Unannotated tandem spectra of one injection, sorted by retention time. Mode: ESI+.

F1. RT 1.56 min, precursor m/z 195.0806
65.0059 5
70.0342 9
77.0074 6
80.0223 4
83.0318 6
91.0252 100
92.0284 6
98.0327 10
105.0432 11
107.0213 8
124.0590 4
135.0211 6
136.0519 47
137.0558 8
153.0329 4
154.0507 17
155.0566 5
165.0332 5

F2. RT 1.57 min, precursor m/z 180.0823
91.0249 12
93.0410 6
95.0211 4
103.0268 50
120.0552 100
121.0391 9
121.0592 8

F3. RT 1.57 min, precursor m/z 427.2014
86.0670 11
120.0552 24
136.0522 53
150.0691 61
166.0658 18
180.0827 18
182.0980 17
198.0747 19
198.0946 26
216.1067 78
244.0811 17
246.0993 11
264.1094 18
292.1058 12
343.1554 100
344.1582 28
373.1664 20
391.1776 43

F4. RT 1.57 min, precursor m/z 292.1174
91.0249 25
118.0389 6
119.0233 22
120.0550 6
130.0387 8
132.0568 12
136.0521 100
137.0538 5
144.0572 14
146.0368 36
158.0363 16
159.0694 11
160.0543 4
170.0404 7
188.0521 77
189.0543 9
205.0776 5
230.1000 4

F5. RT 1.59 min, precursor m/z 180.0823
77.0072 7
84.0505 6
91.0256 11
93.0402 8
95.0202 3
103.0263 43
104.0272 6
105.0200 4
119.0232 6
120.0554 100
121.0401 8
121.0586 6

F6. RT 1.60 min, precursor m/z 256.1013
84.9984 18
98.9479 24
105.0420 16
110.0457 23
124.0149 26
136.0151 26
136.0516 12
138.0424 19
147.0457 32
149.0367 29
150.0332 36
162.0331 18
164.0502 16
169.0647 16
192.0826 100
193.0672 67
210.0924 14
238.0920 50

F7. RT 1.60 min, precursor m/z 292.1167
86.0669 5
91.0251 23
115.0261 6
118.0391 9
119.0241 23
120.0557 6
130.0415 6
132.0556 9
136.0515 100
137.0556 6
144.0580 11
146.0369 38
147.0389 6
158.0357 19
159.0695 9
170.0409 5
188.0517 65
189.0562 7

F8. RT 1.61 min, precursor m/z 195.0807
70.0331 7
77.0093 8
83.0292 7
84.0518 7
91.0257 100
92.0274 11
98.0335 11
98.9488 10
105.0427 5
106.0476 6
107.0222 8
121.0515 6
124.0883 9
130.9912 7
133.0049 7
136.0514 49
154.0563 15
162.0691 6

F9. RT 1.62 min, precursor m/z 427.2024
120.0538 21
136.0520 41
150.0693 46
154.0629 14
166.0640 10
180.0847 14
182.0963 19
198.0944 22
216.1065 56
244.0809 16
246.0982 13
264.1088 19
265.1411 13
297.1508 12
343.1558 100
344.1580 24
373.1665 24
391.1786 21

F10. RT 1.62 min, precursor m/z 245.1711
84.9987 30
86.0676 21
130.0409 3
131.0236 4
134.0364 4
144.0781 4
158.0398 4
171.0711 6
185.0534 5
187.0677 54
188.0732 7
197.0527 10
198.0550 7
199.0681 100
200.0701 8
203.0636 3
215.0659 6

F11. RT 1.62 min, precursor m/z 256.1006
86.0663 11
91.0259 12
98.9491 14
105.0425 15
110.0450 14
124.0142 29
124.9753 10
136.0159 22
147.0451 23
149.0358 10
150.0321 19
164.0499 11
167.0521 12
169.0652 16
179.0746 12
192.0823 100
193.0673 43
238.0922 49

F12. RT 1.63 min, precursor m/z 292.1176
84.0156 4
86.0672 5
91.0254 24
107.0221 5
119.0225 16
120.0564 5
132.0544 5
136.0518 100
144.0576 8
146.0375 20
158.0362 32
159.0704 5
170.0416 6
188.0517 50
189.0534 5
205.0769 6
230.1236 5
272.0766 5

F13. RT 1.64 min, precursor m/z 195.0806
70.0341 4
72.0515 4
83.0296 4
91.0253 100
92.0280 13
98.9488 7
103.0258 4
107.0236 5
120.0508 7
132.0569 4
133.0291 4
135.0206 9
136.0527 31
136.9732 7
150.0692 5
152.0866 5
154.0499 6
169.1119 6

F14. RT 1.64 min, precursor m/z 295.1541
86.0669 5
91.0256 18
110.0450 6
119.0232 17
120.0536 4
136.0521 100
137.0550 9
158.0350 18
252.1568 6

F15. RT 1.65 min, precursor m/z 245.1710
69.0380 6
84.0509 7
84.9987 40
86.0674 49
91.0256 7
131.0261 5
159.0412 5
162.0349 5
185.0537 7
187.0670 100
188.0714 21
192.0146 6
197.0523 16
199.0694 50
200.0696 6
212.0639 8
215.0635 6
229.0894 8

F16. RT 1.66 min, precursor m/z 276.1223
84.0519 4
91.0259 11
99.9943 6
105.0126 4
105.0451 6
115.0274 7
118.0414 4
129.0771 5
130.0399 5
132.0562 10
144.0576 24
146.0374 47
159.0706 11
162.0536 5
170.0377 5
188.0518 100
189.0549 5
205.0798 9

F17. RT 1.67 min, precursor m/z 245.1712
84.0517 8
84.9989 38
86.0031 4
86.0671 35
120.0177 4
120.0568 6
136.0502 4
144.0786 4
158.0386 5
185.0500 5
187.0676 100
188.0715 17
197.0543 9
199.0687 31
203.0626 5
212.0629 5
215.0639 7
229.0922 5

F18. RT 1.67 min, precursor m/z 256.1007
79.0239 13
84.9984 12
91.0256 15
98.9473 23
105.0422 25
110.0466 14
124.0143 13
136.0159 28
138.0429 13
147.0436 23
149.0367 14
150.0326 17
154.0399 13
169.0643 17
192.0826 100
193.0658 42
210.0937 12
238.0910 43

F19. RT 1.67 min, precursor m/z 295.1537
86.0672 5
91.0253 21
98.9501 3
110.0448 4
118.0407 3
119.0230 14
120.0536 7
121.0369 5
129.0804 3
134.0342 3
136.0514 100
137.0547 11
144.0571 3
158.0352 31
252.1541 6

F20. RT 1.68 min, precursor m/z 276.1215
79.0228 5
91.0248 9
99.9936 7
105.0420 3
115.0291 5
117.0445 5
118.0392 5
130.0390 4
132.0556 7
144.0568 17
146.0372 54
159.0717 11
160.0747 4
170.0408 5
188.0510 100
189.0547 4

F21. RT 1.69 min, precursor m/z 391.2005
86.0665 5
116.0443 10
150.0676 7
164.0857 15
194.0988 6
212.1107 19
216.1066 7
229.1389 6
230.1229 100
231.1268 12
242.0872 5
248.1357 5
307.1528 32
308.1552 5
309.1688 11
355.1785 23
356.1804 5
373.1899 5

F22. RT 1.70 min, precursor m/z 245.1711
84.0137 3
84.0510 5
84.9992 35
86.0671 36
91.0260 5
144.0773 5
170.0390 3
185.0513 7
187.0674 100
188.0694 14
197.0552 8
199.0671 13
212.0646 8
215.0642 3
229.0932 5

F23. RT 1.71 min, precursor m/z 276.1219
91.0254 8
92.0302 3
99.9938 7
105.0427 4
115.0276 4
118.0386 9
130.0403 7
132.0556 12
133.0609 4
136.0490 4
143.0487 5
144.0582 26
146.0368 55
159.0704 14
170.0386 8
188.0513 100
189.0553 7
205.0784 6

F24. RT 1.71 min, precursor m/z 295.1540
70.0354 5
91.0249 16
110.0447 4
118.0432 5
119.0235 22
120.0553 7
121.0415 5
129.0764 4
134.0377 5
136.0521 100
137.0563 6
158.0357 49
162.0311 4

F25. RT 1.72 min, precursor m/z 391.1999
86.0675 5
116.0453 12
150.0689 9
164.0857 11
194.1003 7
212.1105 19
216.1039 6
229.1395 6
230.1227 100
231.1260 11
242.0874 5
248.1336 6
307.1542 34
308.1586 5
309.1696 5
355.1771 23
356.1796 5
373.1887 4

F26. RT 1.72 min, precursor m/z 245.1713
84.9989 41
86.0673 43
110.0437 3
115.0264 4
144.0793 6
157.0543 4
170.0419 4
185.0512 9
187.0679 100
188.0710 14
192.0133 3
197.0524 8
199.0679 12
203.0643 4
212.0642 10
215.0642 5
229.0914 5
243.1016 3

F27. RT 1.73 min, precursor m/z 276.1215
69.0014 3
91.0255 9
99.9936 9
105.0440 4
115.0286 4
117.0431 3
118.0392 4
130.0417 7
132.0550 8
144.0561 19
145.0596 3
146.0372 55
147.0426 5
159.0713 13
170.0393 10
188.0514 100
189.0536 5
205.0778 7

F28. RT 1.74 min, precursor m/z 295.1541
86.0665 11
91.0255 22
98.9481 6
110.0441 9
119.0238 17
120.0565 4
134.0376 4
135.0422 3
136.0520 100
137.0553 4
144.0574 4
158.0362 56
159.0392 8
162.0347 9
231.0958 4
252.1545 4
273.1082 3
275.0953 3

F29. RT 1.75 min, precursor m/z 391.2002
86.0678 8
98.9478 4
116.0443 9
120.0559 6
164.0860 16
194.0987 4
212.1115 19
213.1132 4
216.1039 4
229.1398 6
230.1226 100
231.1258 11
248.1346 4
307.1538 23
308.1551 5
309.1665 5
355.1758 21
373.1877 6

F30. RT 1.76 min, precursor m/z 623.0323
289.9308 6
290.9133 4
331.9440 10
351.9495 5
373.9543 4
393.9637 19
413.9709 11
415.9658 10
455.9825 17
457.9786 6
475.9858 14
477.9848 33
478.9917 4
540.0040 79
541.0049 8
558.0136 29
623.0322 100

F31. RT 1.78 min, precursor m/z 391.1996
86.0669 5
98.9477 7
116.0448 11
120.0547 8
128.0819 6
164.0860 19
193.0676 7
194.0988 7
212.1103 23
229.1389 9
230.1229 100
231.1256 14
242.0887 7
248.1326 11
307.1520 39
308.1556 8
355.1764 28
356.1817 5

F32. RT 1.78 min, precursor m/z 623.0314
289.9312 5
309.9409 4
331.9427 8
351.9529 7
393.9620 16
395.9595 4
413.9711 9
415.9660 11
455.9841 15
457.9766 4
475.9884 18
477.9842 32
540.0033 87
541.0074 9
558.0131 28
623.0313 100

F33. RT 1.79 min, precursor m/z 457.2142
105.0424 21
107.0223 38
115.9896 22
130.0252 17
133.0414 31
136.0512 88
138.0312 23
145.0397 26
151.0532 31
162.0005 68
177.0129 18
210.0967 25
280.1057 45
295.1510 16
297.1359 15
373.1673 100
374.1715 31
421.1895 31

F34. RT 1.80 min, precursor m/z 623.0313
269.9234 5
289.9326 6
291.9276 5
331.9456 10
351.9523 9
353.9454 4
393.9633 25
395.9611 5
413.9702 13
415.9646 16
455.9837 20
457.9772 6
475.9884 21
477.9850 42
540.0039 86
541.0082 10
558.0145 35
623.0306 100

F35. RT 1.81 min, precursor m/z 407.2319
86.0681 11
128.0828 11
144.0540 9
164.0851 43
165.0904 8
194.0993 11
196.1154 14
210.0954 8
212.1106 44
230.1224 100
231.1269 12
245.1698 15
258.1209 12
277.1822 12
323.1863 80
324.1892 17
353.1948 16
371.2076 33

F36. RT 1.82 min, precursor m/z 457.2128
86.0671 25
107.0221 28
121.0382 24
133.0394 29
136.0528 75
143.9873 21
145.0382 24
151.0523 41
162.0004 99
210.0968 21
214.0681 40
280.1046 78
281.1086 21
297.1332 22
373.1690 100
374.1701 27
403.1769 24
421.1912 26

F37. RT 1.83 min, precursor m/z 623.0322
289.9298 4
290.9144 4
329.9496 4
331.9444 10
351.9500 7
353.9453 4
373.9568 4
393.9648 19
413.9705 13
415.9659 12
455.9847 16
457.9820 5
475.9882 17
477.9860 30
540.0036 90
541.0064 10
558.0150 28
623.0317 100

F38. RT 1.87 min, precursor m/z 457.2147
130.0263 24
133.0404 23
136.0522 68
137.0549 22
138.0306 27
151.0536 24
162.0002 56
177.0142 21
187.1261 23
210.0952 24
214.0694 25
226.1045 20
262.0930 25
280.1045 73
297.1336 24
373.1688 100
374.1708 28
421.1919 32

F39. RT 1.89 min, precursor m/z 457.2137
84.0150 15
121.0401 18
136.0519 62
138.0318 15
143.9886 18
145.0397 17
151.0530 23
162.0010 41
187.0554 21
187.1240 25
210.0970 15
214.0681 27
262.0955 18
280.1058 61
373.1673 100
374.1725 21
403.1755 16
421.1905 27

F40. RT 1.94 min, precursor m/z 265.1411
70.0338 5
72.0498 12
93.0416 4
103.0275 10
112.0597 3
116.0441 24
120.0555 100
121.0418 5
121.0596 9
122.0465 3
136.0378 7
153.0803 8
166.0671 5
199.1036 3
206.0851 5

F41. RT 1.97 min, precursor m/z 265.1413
70.0323 9
72.0492 17
103.0263 12
105.0068 4
116.0445 18
120.0552 100
121.0580 8
122.0458 3
136.0392 4
153.0795 8
166.0651 6
206.0870 4

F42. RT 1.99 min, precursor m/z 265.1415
70.0331 9
72.0494 13
91.0260 4
93.0412 4
103.0267 13
112.0589 5
116.0445 23
120.0553 100
121.0391 3
121.0591 6
122.0464 3
136.0387 6
153.0800 7
166.0662 4

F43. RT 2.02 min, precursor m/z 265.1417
70.0330 8
72.0495 15
93.0417 3
103.0270 14
112.0600 4
116.0448 15
120.0552 100
121.0586 10
153.0785 4

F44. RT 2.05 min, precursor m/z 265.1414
70.0333 10
72.0496 12
91.0259 4
93.0416 3
103.0267 17
116.0442 17
120.0555 100
121.0598 7
153.0796 4

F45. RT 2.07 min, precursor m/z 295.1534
91.0257 18
119.0238 17
120.0535 3
136.0517 100
137.0549 7

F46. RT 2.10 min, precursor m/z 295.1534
91.0252 14
119.0232 20
136.0518 100
137.0550 7

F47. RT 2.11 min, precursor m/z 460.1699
86.0674 29
116.0439 24
136.0515 54
145.0378 31
162.0011 24
179.0276 21
185.0441 18
187.0569 18
187.1252 67
201.1038 21
214.0681 20
215.1194 24
226.1023 35
227.0854 37
280.1056 33
373.1678 55
374.1692 25
458.2232 100

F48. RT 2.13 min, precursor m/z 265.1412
70.0340 6
72.0496 16
103.0269 10
116.0446 20
120.0552 100
121.0588 7
166.0642 6

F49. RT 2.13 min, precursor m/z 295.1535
91.0254 16
119.0237 24
136.0518 100
137.0555 6

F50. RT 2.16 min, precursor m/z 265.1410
70.0334 6
72.0494 17
103.0265 11
116.0448 18
120.0551 100
121.0583 8
153.0804 3
166.0653 6

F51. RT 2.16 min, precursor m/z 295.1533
91.0259 15
119.0235 17
136.0517 100
137.0552 7

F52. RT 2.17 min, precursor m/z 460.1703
84.0143 35
86.0663 38
101.0428 24
116.0454 22
130.0258 27
133.0389 28
136.0521 68
145.0382 56
162.0004 72
179.0284 68
187.1241 81
201.1043 27
215.1215 29
226.1020 30
227.0866 39
280.1041 23
373.1664 48
458.2237 100

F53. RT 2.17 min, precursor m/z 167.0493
65.0070 6
69.0004 5
77.0071 17
79.0249 6
84.9301 16
91.0250 28
93.0065 8
93.0420 5
95.0203 5
103.0260 19
105.0169 10
120.0553 23
121.0397 20
135.0185 6
137.0353 8
150.0455 7
151.0296 5
167.0489 100

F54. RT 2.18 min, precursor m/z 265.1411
70.0335 7
72.0496 14
103.0265 12
116.0445 17
120.0553 100
121.0584 8
166.0647 5

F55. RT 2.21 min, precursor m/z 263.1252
70.0333 7
72.0494 4
103.0266 10
116.0447 21
120.0551 100
121.0583 6

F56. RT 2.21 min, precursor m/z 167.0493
65.0073 7
68.9637 3
69.0027 4
77.0081 16
82.9814 6
84.9299 18
91.0270 13
93.0042 7
95.0197 9
103.0281 19
104.0298 5
105.0171 10
111.0178 3
120.0558 7
121.0386 28
137.0369 10
150.0453 12
167.0489 100

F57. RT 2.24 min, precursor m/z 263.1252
70.0333 7
103.0269 11
116.0445 24
120.0552 100
121.0584 7

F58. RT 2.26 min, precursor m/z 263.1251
70.0332 7
103.0267 12
116.0446 24
120.0552 100
121.0586 7

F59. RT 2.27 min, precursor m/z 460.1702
86.0671 18
117.0451 8
129.0776 12
130.0261 16
135.0561 8
136.0526 9
145.0372 21
161.9999 33
169.0465 11
177.0117 9
179.0279 22
185.0441 14
187.1254 7
197.1089 7
215.1216 10
231.0786 8
233.0419 9
458.2238 100

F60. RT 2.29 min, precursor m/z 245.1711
69.0386 8
86.0671 100
87.0702 3
132.0776 5
170.0392 6
197.0526 30
198.0553 5
215.0645 12
226.1181 4

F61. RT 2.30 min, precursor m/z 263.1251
70.0335 7
103.0267 11
116.0445 27
120.0553 100
121.0588 7

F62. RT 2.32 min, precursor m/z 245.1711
69.0383 8
86.0669 100
87.0705 4
170.0388 8
197.0522 25
198.0555 4
215.0642 16

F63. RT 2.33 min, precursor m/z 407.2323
86.0671 14
164.0858 50
168.0806 9
194.0985 10
196.1145 28
210.0950 17
212.1110 39
230.1226 100
231.1259 16
245.1708 9
258.1205 10
277.1779 9
323.1859 96
324.1884 20
325.1992 6
353.1976 27
371.2080 30
389.2196 8

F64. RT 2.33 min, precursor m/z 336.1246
70.0337 3
86.0667 4
110.0439 5
120.0557 6
129.0780 4
145.0519 5
157.0543 4
169.0571 4
171.0714 5
173.0516 4
197.0527 10
211.0717 4
248.1051 3
276.1003 100
277.1031 19
318.1130 9
336.1241 67

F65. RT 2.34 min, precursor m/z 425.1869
86.0672 15
116.0446 22
120.0552 31
130.0255 12
136.0515 12
144.0575 10
162.0701 27
180.0828 18
198.0736 25
213.1067 18
246.0995 19
263.1236 18
264.1097 100
265.1123 14
341.1398 82
342.1435 16
389.1630 58
390.1673 13

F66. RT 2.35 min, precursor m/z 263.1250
70.0333 12
103.0268 11
105.0065 5
112.0605 5
116.0448 26
120.0554 100
121.0584 7

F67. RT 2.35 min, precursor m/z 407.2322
86.0671 15
164.0858 52
165.0888 9
168.0810 7
194.0989 15
196.1148 25
210.0948 17
212.1109 37
230.1226 100
231.1260 14
245.1703 11
258.1196 11
277.1768 8
323.1859 97
324.1892 18
353.1979 24
371.2091 28
389.2212 8

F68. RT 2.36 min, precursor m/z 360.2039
70.0336 9
72.0491 20
84.0140 16
86.0669 26
102.0273 25
110.0447 11
120.0543 10
129.0785 12
132.0779 17
138.0672 18
155.0953 9
156.0804 30
183.0933 93
184.0961 9
197.1069 7
201.1051 100
202.1071 10
229.1020 7

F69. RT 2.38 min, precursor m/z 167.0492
65.0057 7
69.0016 9
77.0078 15
79.0238 4
82.9836 7
84.9299 5
91.0255 27
93.0033 5
95.0207 5
103.0268 8
105.0169 9
111.0177 6
120.0544 4
121.0395 33
122.0433 4
137.0365 10
150.0450 8
167.0495 100

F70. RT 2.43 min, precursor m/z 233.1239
70.0336 63
71.0378 4
77.0072 7
84.0506 4
95.0306 5
105.0063 100
110.0449 9
112.0608 45
120.0548 4
130.0403 42
144.0582 5
145.0611 4
147.0339 3
147.0574 5
161.0263 3
174.0713 20
175.0577 6
216.0944 4

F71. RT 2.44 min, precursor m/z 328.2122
70.0336 63
72.0494 17
84.0527 15
86.0664 52
110.0450 30
116.0444 31
119.0225 17
120.0552 23
129.0784 17
130.0410 17
136.0520 96
144.0209 21
169.1122 30
183.1295 17
185.1451 17
215.1215 100
229.1384 73
265.1421 24

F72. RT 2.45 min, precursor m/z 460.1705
70.0335 11
86.0672 26
130.0257 17
133.0404 12
135.0562 29
143.9885 14
145.0378 100
155.0601 16
162.0008 37
169.0469 45
179.0287 26
185.0434 13
185.1461 13
197.1101 12
199.0529 12
229.0480 44
313.1108 27
458.2240 48

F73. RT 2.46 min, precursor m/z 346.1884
70.0343 15
72.0496 19
84.0514 10
86.0670 25
110.0455 10
112.0600 8
116.0442 13
120.0555 10
127.0621 19
129.0785 11
130.0404 12
141.0785 13
142.0631 48
166.0665 9
169.0764 16
187.0887 100
188.0911 8
201.1047 21

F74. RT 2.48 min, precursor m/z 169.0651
68.9653 13
81.0040 3
91.0250 4
95.0213 3
109.0018 28
110.0076 4
111.0182 18
139.0519 4
140.0234 100
141.0279 8
152.0618 5
167.0495 10
169.0652 82

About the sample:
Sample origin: Tricholoma pardinum
Mass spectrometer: impact HD
Sample: setting: wild collected, mushroom festival, rural; extract: methanol; material: mushroom fruiting body tissue
Data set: Mount Pisgah Mushrooms 2019 Samples
